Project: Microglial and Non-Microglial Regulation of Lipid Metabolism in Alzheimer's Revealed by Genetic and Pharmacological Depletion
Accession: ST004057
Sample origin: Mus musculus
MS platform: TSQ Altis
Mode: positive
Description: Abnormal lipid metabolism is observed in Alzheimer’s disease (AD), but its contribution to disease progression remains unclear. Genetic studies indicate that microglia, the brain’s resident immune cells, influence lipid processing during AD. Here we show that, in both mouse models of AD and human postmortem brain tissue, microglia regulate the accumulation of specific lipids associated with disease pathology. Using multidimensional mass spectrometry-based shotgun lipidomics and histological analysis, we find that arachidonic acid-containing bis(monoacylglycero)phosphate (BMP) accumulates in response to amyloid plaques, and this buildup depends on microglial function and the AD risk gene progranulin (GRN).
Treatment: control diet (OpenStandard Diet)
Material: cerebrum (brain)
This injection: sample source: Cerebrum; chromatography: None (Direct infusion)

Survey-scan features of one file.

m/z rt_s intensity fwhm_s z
600.3 2 3.7e5 12 -
938.5 5 3.3e5 15 -
893.2 5 2.4e5 13 -
986.2 5 2.2e5 12 -
666.8 6 2.0e5 5 -
909.2 6 1.8e5 5 -
829.0 6 3.5e5 10 -
931.0 7 4.1e5 6 -
620.7 7 3.4e5 6 -
858.8 7 2.9e5 4 -
858.0 7 2.4e5 10 -
914.0 8 4.2e5 7 -
605.6 8 4.1e5 10 -
937.4 8 3.0e5 10 -
716.7 9 4.2e5 7 -
639.7 9 2.4e5 6 -
976.5 9 2.3e5 36 -
651.0 9 2.2e5 7 -
685.0 9 2.2e5 11 -
998.3 9 1.9e5 8 -
603.1 9 1.8e5 15 -
710.3 10 7.2e5 18 -
867.8 10 2.4e5 9 -
863.9 10 2.1e5 6 -
651.7 10 1.8e5 9 -
672.8 10 5.0e5 4 -
979.8 10 2.4e5 10 -
959.9 10 2.1e5 6 -
612.1 10 2.1e5 9 -
822.7 11 6.7e5 11 -
828.1 11 3.8e5 6 -
729.8 11 3.5e5 21 -
636.8 11 1.9e5 6 -
905.8 12 4.2e5 10 -
718.0 12 3.7e5 4 -
950.9 12 2.4e5 24 -
996.1 12 2.0e5 9 -
913.3 13 3.8e5 8 -
690.3 13 2.8e5 46 -
957.7 13 2.3e5 7 -
630.1 13 2.2e5 7 -
601.8 13 2.2e5 17 -
641.9 13 1.3e5 9 -
712.0 14 3.4e5 10 -
962.6 14 2.6e5 38 -
988.9 14 2.5e5 15 -
671.8 14 1.8e5 8 -
869.0 14 1.8e5 20 -
954.9 14 1.9e5 8 -
967.8 14 1.6e5 6 -
610.7 15 2.4e5 7 -
969.0 15 2.3e5 21 -
611.6 15 2.1e5 6 -
649.1 15 1.8e5 10 -
872.4 16 2.6e5 15 -
715.4 16 2.6e5 7 -
903.6 16 2.5e5 32 -
973.8 16 2.5e5 20 -
986.8 16 2.2e5 26 -
624.7 16 1.9e5 6 -
664.1 16 1.6e5 39 -
825.8 17 3.1e5 12 -
904.3 17 2.5e5 9 -
956.6 17 2.3e5 50 -
954.2 17 2.2e5 10 -
983.9 17 2.1e5 15 -
616.6 17 1.9e5 14 -
728.1 18 2.8e5 12 -
916.1 18 2.5e5 6 -
935.1 18 2.2e5 6 -
936.1 18 2.2e5 13 -
635.0 18 1.8e5 30 -
636.4 18 1.6e5 18 -
928.1 18 2.5e5 18 1
925.3 18 2.1e5 14 -
982.9 18 1.9e5 4 -
721.5 19 4.5e5 18 -
860.2 19 3.0e5 22 -
874.6 19 2.9e5 59 -
989.3 19 2.4e5 6 -
612.7 19 1.3e5 7 -
884.9 20 3.2e5 10 -
884.2 20 3.0e5 19 -
938.8 20 2.8e5 7 -
856.3 20 2.6e5 7 -
995.0 20 2.5e5 6 -
943.9 20 2.4e5 18 -
917.2 20 2.1e5 14 -
921.2 20 2.1e5 10 -
988.4 20 1.9e5 8 -
750.5 21 6.9e5 34 -
749.8 21 5.2e5 8 -
846.3 21 4.8e5 5 -
647.5 21 2.7e5 49 -
980.2 21 1.9e5 10 -
620.6 21 1.5e5 15 -
670.1 21 1.4e5 6 -
639.7 21 1.2e5 5 -
868.6 22 3.8e5 19 -
984.9 22 2.3e5 41 -
964.4 22 2.0e5 10 -
713.6 22 5.2e5 4 -
853.6 22 3.4e5 24 -
718.8 22 2.6e5 24 -
948.1 22 2.0e5 6 -
646.7 22 1.7e5 10 -
670.7 22 1.4e5 5 -
881.3 23 3.4e5 38 -
718.4 23 2.8e5 43 -
719.3 23 2.7e5 14 -
881.8 23 2.5e5 30 -
996.2 23 2.2e5 8 -
883.7 23 2.1e5 23 -
908.7 23 2.1e5 20 -
953.2 23 2.1e5 24 -
662.9 23 2.1e5 15 -
618.2 23 1.7e5 14 -
625.2 23 1.6e5 16 -
608.6 23 1.5e5 8 -
678.8 23 1.4e5 6 -
987.6 24 2.4e5 14 -
920.1 24 2.3e5 14 -
607.9 24 1.5e5 21 -
822.4 25 8.7e5 16 1
994.1 25 2.6e5 6 -
862.3 25 2.5e5 7 -
604.9 25 2.5e5 6 -
940.6 25 2.3e5 11 -
606.8 25 2.0e5 16 -
858.7 26 3.0e5 14 -
880.8 26 2.8e5 21 -
613.8 26 2.2e5 10 -
989.7 26 2.2e5 21 -
625.6 26 1.8e5 6 -
982.4 26 2.4e5 10 -
868.2 26 1.9e5 9 -
624.7 26 1.8e5 15 -
602.6 26 1.6e5 10 -
716.6 27 6.6e5 6 -
944.4 27 2.5e5 12 -
985.6 27 2.4e5 14 -
615.2 27 2.2e5 16 -
638.2 27 2.2e5 13 -
908.1 27 2.0e5 32 -
629.9 27 1.6e5 10 -
644.4 28 2.5e5 7 -
960.2 28 2.1e5 30 -
876.1 28 2.1e5 12 -
990.8 28 2.0e5 26 -
976.9 28 1.9e5 8 -
656.9 28 1.5e5 14 -
732.3 29 4.9e5 10 -
991.4 29 3.0e5 26 -
961.2 29 2.4e5 14 -
979.4 29 2.3e5 21 -
905.4 29 2.2e5 20 -
890.0 29 2.1e5 9 -
890.8 29 2.0e5 9 -
650.3 29 1.5e5 25 -
872.7 30 2.7e5 14 -
907.6 30 2.5e5 68 -
660.3 30 2.2e5 14 -
622.7 30 1.8e5 6 -
665.9 30 1.4e5 14 -
879.6 30 4.3e5 43 -
733.7 30 3.9e5 11 -
884.6 30 2.9e5 18 -
994.5 30 2.0e5 11 -
895.4 31 4.4e5 38 -
971.0 31 2.9e5 20 -
863.6 31 2.7e5 51 -
867.6 31 2.5e5 17 -
926.7 31 2.5e5 8 -
970.1 31 2.4e5 9 -
962.0 31 2.4e5 9 1
877.1 31 2.1e5 11 -
608.3 31 1.8e5 4 -
603.2 31 1.8e5 15 -
603.9 31 1.8e5 12 -
626.8 31 1.3e5 10 -
952.1 32 3.2e5 7 -
657.7 32 1.8e5 14 -
678.0 32 1.8e5 4 -
887.1 33 3.3e5 5 -
902.3 33 2.4e5 6 -
930.2 33 2.0e5 6 -
663.0 33 1.6e5 6 -
648.0 33 1.2e5 13 -
612.0 33 9.7e4 12 -
749.8 34 3.1e5 6 -
830.2 34 2.9e5 12 -
973.6 34 2.5e5 18 -
987.0 34 2.5e5 34 -
884.3 34 2.3e5 11 -
980.8 34 2.2e5 19 -
998.1 34 2.1e5 21 -
649.9 34 1.5e5 7 -
778.0 34 7.8e5 10 -
894.9 34 3.3e5 20 -
844.2 34 3.1e5 3 -
949.6 34 2.7e5 35 -
965.6 34 2.6e5 32 -
943.4 34 2.4e5 25 -
963.5 34 2.2e5 8 -
713.2 34 2.1e5 4 -
945.1 34 2.1e5 17 -
925.1 34 2.1e5 10 -
643.1 34 1.8e5 17 -
899.2 35 3.5e5 6 -
858.8 35 2.9e5 12 -
862.4 35 2.1e5 6 -
671.8 35 2.0e5 9 -
938.9 35 1.8e5 4 -
990.0 36 2.5e5 19 -
908.9 36 2.5e5 17 -
978.7 36 2.2e5 21 -
984.2 36 2.0e5 14 -
636.4 36 1.4e5 22 -
639.0 36 1.4e5 10 -
935.0 37 3.0e5 15 1
907.1 37 2.3e5 19 -
940.8 37 2.3e5 7 -
981.3 37 2.0e5 10 -
611.5 37 1.6e5 10 -
846.1 38 3.2e5 12 -
969.5 38 3.2e5 49 -
948.8 38 3.0e5 39 -
966.3 38 2.1e5 19 -
990.4 38 2.0e5 6 -
620.5 38 1.4e5 43 -
853.2 38 2.6e5 15 -
633.6 38 2.2e5 22 -
685.0 38 1.3e5 9 -
937.2 39 3.0e5 22 -
602.7 39 2.9e5 14 -
998.9 39 2.2e5 21 -
635.5 39 1.7e5 25 -
668.0 39 1.7e5 13 -
866.9 40 3.0e5 8 1
969.1 40 2.7e5 6 -
904.3 40 2.4e5 10 -
952.8 40 2.2e5 13 -
887.7 41 2.7e5 30 -
943.2 41 2.5e5 13 1
956.2 41 2.4e5 30 -
873.1 41 2.1e5 10 -
868.9 41 2.0e5 8 -
639.8 41 1.5e5 10 -
638.0 41 1.4e5 10 -
689.0 42 4.0e5 11 1
717.8 42 3.1e5 26 -
716.5 42 3.1e5 26 -
906.7 42 2.7e5 14 -
707.2 42 2.4e5 6 -
827.1 42 2.3e5 7 -
951.2 42 2.2e5 36 -
883.3 42 2.1e5 9 -
614.5 42 1.9e5 18 -
619.0 42 1.9e5 22 -
659.9 42 1.8e5 18 -
637.0 42 1.6e5 15 -
627.0 42 1.6e5 9 -
878.7 42 2.9e5 36 -
944.7 42 2.5e5 11 -
629.1 42 1.9e5 11 -
921.1 42 1.8e5 8 -
644.6 42 1.6e5 52 -
638.6 42 1.6e5 26 -
824.8 43 3.9e5 25 -
892.9 43 3.0e5 22 -
970.5 43 2.9e5 66 -
923.8 43 2.8e5 18 -
958.5 43 2.7e5 13 -
946.3 43 2.5e5 8 1
957.1 43 2.5e5 26 -
992.6 43 2.4e5 18 -
714.1 43 2.1e5 10 -
748.8 44 7.0e5 16 -
898.6 44 5.0e5 21 -
896.0 44 2.8e5 35 -
912.1 44 2.8e5 12 -
978.0 44 2.5e5 58 -
975.6 44 2.5e5 26 -
703.0 44 2.1e5 5 -
665.0 44 2.1e5 22 -
887.2 44 2.0e5 5 -
732.4 45 4.7e5 14 -
691.4 45 3.2e5 71 -
883.9 45 3.2e5 8 -
867.6 45 2.9e5 13 1
968.7 45 2.9e5 35 -
932.2 45 2.8e5 16 -
964.9 45 2.6e5 22 -
677.8 45 2.6e5 17 -
976.6 45 2.5e5 31 -
961.6 45 2.4e5 30 -
982.3 45 2.2e5 18 -
613.7 45 1.6e5 18 -
640.9 45 1.3e5 10 -
641.8 45 1.1e5 6 -
728.4 46 4.0e5 49 -
727.5 46 3.6e5 35 -
853.7 46 3.2e5 26 -
918.5 46 3.2e5 37 1
926.1 46 2.6e5 20 1
950.7 46 1.9e5 3 -
656.5 46 1.8e5 16 -
630.0 46 1.1e5 6 -
897.6 47 4.1e5 54 -
916.7 47 3.0e5 28 -
903.2 47 2.2e5 6 -
857.4 47 3.1e5 18 -
687.9 47 2.9e5 54 -
862.1 47 2.7e5 16 1
988.4 47 2.7e5 22 -
995.9 47 2.6e5 25 -
856.2 47 2.5e5 5 -
992.8 47 2.5e5 10 -
910.0 47 2.4e5 27 -
973.1 47 2.3e5 37 -
711.9 47 2.2e5 4 -
609.4 47 1.6e5 13 -
606.9 47 1.5e5 15 -
884.6 48 3.2e5 18 -
960.7 48 2.7e5 6 -
949.1 48 2.2e5 24 -
963.9 48 1.9e5 7 -
656.8 48 1.7e5 13 -
643.8 48 1.6e5 7 -
824.3 49 4.4e5 12 -
971.4 49 2.8e5 24 1
982.7 49 2.4e5 33 -
889.8 49 2.3e5 4 -
875.8 49 2.1e5 7 -
646.5 49 2.0e5 73 -
915.2 49 1.5e5 6 -
751.3 50 6.0e5 10 -
710.2 50 5.3e5 7 -
903.7 50 3.4e5 40 -
873.1 50 2.9e5 18 -
985.4 50 2.7e5 19 -
882.6 50 2.7e5 38 -
919.7 50 2.6e5 51 -
617.4 50 2.3e5 50 -
998.9 50 2.1e5 6 -
651.1 50 2.0e5 6 -
625.7 50 1.8e5 22 -
978.7 51 2.7e5 27 -
902.0 51 2.7e5 10 -
980.1 51 2.5e5 28 -
950.4 51 2.5e5 38 -
996.3 51 2.4e5 19 -
655.5 51 2.4e5 36 -
946.2 51 2.3e5 5 -
925.5 51 2.2e5 33 -
642.6 51 1.5e5 13 -
745.2 51 3.5e5 18 -
896.8 51 3.1e5 16 -
933.8 51 2.7e5 13 -
872.2 51 2.5e5 6 -
990.3 51 2.3e5 8 -
924.1 51 2.0e5 22 -
637.8 51 1.9e5 5 -
666.6 51 1.8e5 14 -
823.1 52 3.8e5 6 -
718.6 52 3.3e5 39 -
869.9 52 3.1e5 33 -
972.6 52 3.1e5 48 -
983.3 52 2.9e5 14 -
907.2 52 2.8e5 18 -
867.9 52 2.7e5 28 -
889.6 52 2.6e5 45 -
702.5 52 2.5e5 25 -
922.8 52 2.5e5 6 -
662.1 52 1.9e5 8 -
658.9 52 1.7e5 19 -
750.7 53 7.8e5 18 -
924.7 53 3.5e5 34 -
864.3 53 3.4e5 22 -
872.6 53 3.1e5 17 -
616.0 53 3.0e5 5 -
970.0 53 2.5e5 26 -
641.8 53 1.8e5 15 -
664.6 53 1.6e5 16 -
620.1 53 1.5e5 6 -
777.6 54 9.7e5 21 -
901.5 54 2.5e5 41 -
920.8 54 2.5e5 17 -
628.6 54 1.6e5 20 -
627.7 54 1.5e5 10 -
651.5 55 3.6e5 11 -
941.5 55 3.0e5 16 -
942.0 55 2.7e5 6 -
880.0 55 2.5e5 10 1
647.3 55 2.4e5 14 -
986.2 55 2.3e5 12 -
887.1 55 2.2e5 14 -
889.0 55 2.2e5 19 -
997.4 55 3.6e5 18 1
994.6 55 2.7e5 18 -
